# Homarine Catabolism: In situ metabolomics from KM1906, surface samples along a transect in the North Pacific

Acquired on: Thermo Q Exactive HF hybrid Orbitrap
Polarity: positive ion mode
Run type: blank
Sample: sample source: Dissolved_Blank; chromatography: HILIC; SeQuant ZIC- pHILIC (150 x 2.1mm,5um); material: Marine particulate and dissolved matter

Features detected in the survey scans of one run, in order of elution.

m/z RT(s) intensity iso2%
128.107 4 5.9e4 -
122.060 7 6.7e4 -
140.143 7 6.3e4 -
179.064 7 6.0e4 -
96.045 7 5.7e4 -
110.060 7 5.7e4 -
127.087 7 4.6e4 -
115.087 7 4.3e4 -
186.185 7 3.4e4 -
112.112 8 4.9e4 -
367.094 9 7.3e4 -
130.123 9 2.7e4 -
171.102 9 2.4e4 -
436.342 10 5.6e4 -
410.161 10 4.7e4 -
709.516 10 3.1e4 -
153.127 10 2.2e4 -
141.113 10 6.7e4 -
358.201 10 5.1e4 -
312.229 10 4.6e4 -
144.081 10 3.8e4 -
96.056 10 3.6e4 -
198.128 10 2.8e4 -
381.383 10 2.5e4 -
126.092 10 2.1e4 -
149.014 10 2.0e4 -
411.431 10 1.8e4 -
150.128 12 4.4e4 -
428.275 12 3.1e4 -
388.212 12 3.1e4 -
88.051 12 2.9e4 -
140.011 12 2.0e4 -
130.065 12 7.3e4 -
354.099 12 4.6e4 -
105.045 12 3.6e4 -
324.217 12 3.3e4 -
111.081 12 3.0e4 -
196.081 12 2.8e4 -
185.154 12 2.4e4 -
156.102 12 1.9e4 -
232.114 12 1.6e4 -
89.035 13 3.5e4 -
170.154 13 2.3e4 -
147.102 13 1.9e4 -
157.170 13 1.6e4 -
91.051 15 4.4e4 -
129.139 15 2.4e4 -
208.934 15 1.9e4 -
367.332 15 1.7e4 -
342.108 16 6.9e4 -
113.071 16 2.9e4 -
110.072 16 2.5e4 -
142.996 16 2.1e4 -
147.959 16 1.6e4 -
136.112 17 4.4e4 -
319.055 17 3.7e4 -
427.141 17 2.6e4 -
314.148 17 2.5e4 -
172.133 17 1.9e4 -
396.916 17 1.5e4 -
141.113 18 7.5e4 -
158.097 18 3.4e4 -
77.039 18 3.3e4 -
111.117 18 1.7e4 -
218.211 18 1.7e4 -
164.971 18 1.6e4 -
139.988 19 5.0e4 -
288.113 19 4.9e4 -
90.111 19 3.0e4 -
186.953 19 2.5e4 -
141.983 19 2.2e4 -
180.982 19 1.8e4 -
209.013 20 1.9e4 -
144.102 20 1.9e4 -
183.102 20 1.8e4 -
302.305 20 1.7e4 -
157.097 20 1.7e4 -
117.091 20 1.7e4 -
65.027 20 1.6e4 -
141.113 21 7.7e4 -
131.107 21 2.4e4 -
225.134 21 2.0e4 -
181.014 21 1.9e4 -
210.028 21 1.8e4 -
104.107 21 1.7e4 -
382.083 22 2.1e4 -
384.146 22 1.7e4 -
138.055 22 1.7e4 -
131.162 22 1.7e4 -
315.301 24 3.9e4 -
460.269 24 2.1e4 -
234.918 24 1.9e4 -
75.103 24 2.1e4 -
251.223 24 1.9e4 -
141.113 25 7.8e4 -
156.991 25 2.3e4 -
239.149 25 1.5e4 -
166.050 26 1.6e4 -
180.102 27 2.0e4 -
208.170 27 1.9e4 -
84.058 29 3.0e4 -
202.144 29 1.6e4 -
304.285 29 1.6e4 -
680.480 30 1.6e4 -
212.165 30 1.5e4 -
243.207 31 2.1e4 -
240.170 31 1.6e4 -
227.200 32 2.0e4 -
322.910 32 1.9e4 -
338.056 33 2.4e4 -
319.055 33 2.0e4 -
438.379 33 1.7e4 -
408.146 33 1.6e4 -
141.113 34 7.3e4 -
121.101 34 1.5e4 -
249.185 35 1.9e4 -
382.877 35 1.8e4 -
153.077 35 1.5e4 -
115.087 35 1.5e4 -
183.030 36 2.0e4 -
552.871 36 1.6e4 -
230.065 36 1.5e4 -
139.075 37 1.7e4 -
198.113 37 1.4e4 -
184.038 38 2.5e4 -
227.388 38 1.8e4 -
306.181 38 1.6e4 -
158.093 38 1.5e4 -
168.946 39 2.3e4 -
474.894 40 2.7e4 -
242.223 40 2.5e4 -
171.102 40 1.9e4 -
78.956 40 1.5e4 -
213.093 40 1.5e4 -
322.910 41 1.7e4 -
104.037 41 1.6e4 -
126.075 43 1.9e4 -
141.113 44 7.5e4 -
170.118 44 1.6e4 -
65.027 44 1.5e4 -
227.212 44 1.7e4 -
101.116 44 1.7e4 -
427.141 46 1.8e4 -
288.253 46 1.7e4 -
213.064 46 1.6e4 -
244.264 47 2.6e4 -
384.146 47 1.8e4 -
302.305 47 1.5e4 -
336.326 48 3.5e4 -
339.088 48 2.8e4 -
216.067 48 1.7e4 -
255.075 49 3.2e4 -
166.050 49 1.9e4 -
93.070 49 1.5e4 -
318.300 49 1.4e4 -
227.380 50 2.0e4 -
231.159 50 1.5e4 -
142.996 50 1.5e4 -
424.263 51 3.6e4 -
475.298 51 2.4e4 -
210.028 51 1.7e4 -
182.118 51 1.5e4 -
218.936 51 1.5e4 -
318.028 53 3.2e4 -
552.871 53 1.5e4 -
152.128 54 2.5e4 -
199.049 54 1.9e4 -
157.122 54 1.6e4 -
262.144 55 2.0e4 -
212.033 56 2.7e4 -
537.166 56 1.9e4 -
359.205 56 1.5e4 -
243.055 57 3.0e4 -
482.405 57 1.8e4 -
193.095 57 1.7e4 -
138.091 57 1.7e4 -
268.154 57 1.6e4 -
416.374 58 1.6e4 -
123.055 58 1.6e4 -
437.345 59 1.9e4 -
394.352 60 1.6e4 -
381.384 60 1.5e4 -
113.071 61 1.6e4 -
141.113 62 7.5e4 -
120.056 62 2.5e4 -
227.374 63 1.9e4 -
131.163 63 1.8e4 -
111.117 63 1.6e4 -
60.082 63 1.5e4 -
148.034 63 1.5e4 -
66.035 64 3.0e4 -
71.050 64 1.9e4 -
399.394 64 1.9e4 -
84.058 65 3.1e4 -
124.112 65 1.7e4 -
154.134 65 1.6e4 -
108.045 66 1.6e4 -
166.975 67 1.7e4 -
234.185 68 2.9e4 -
213.160 68 2.2e4 -
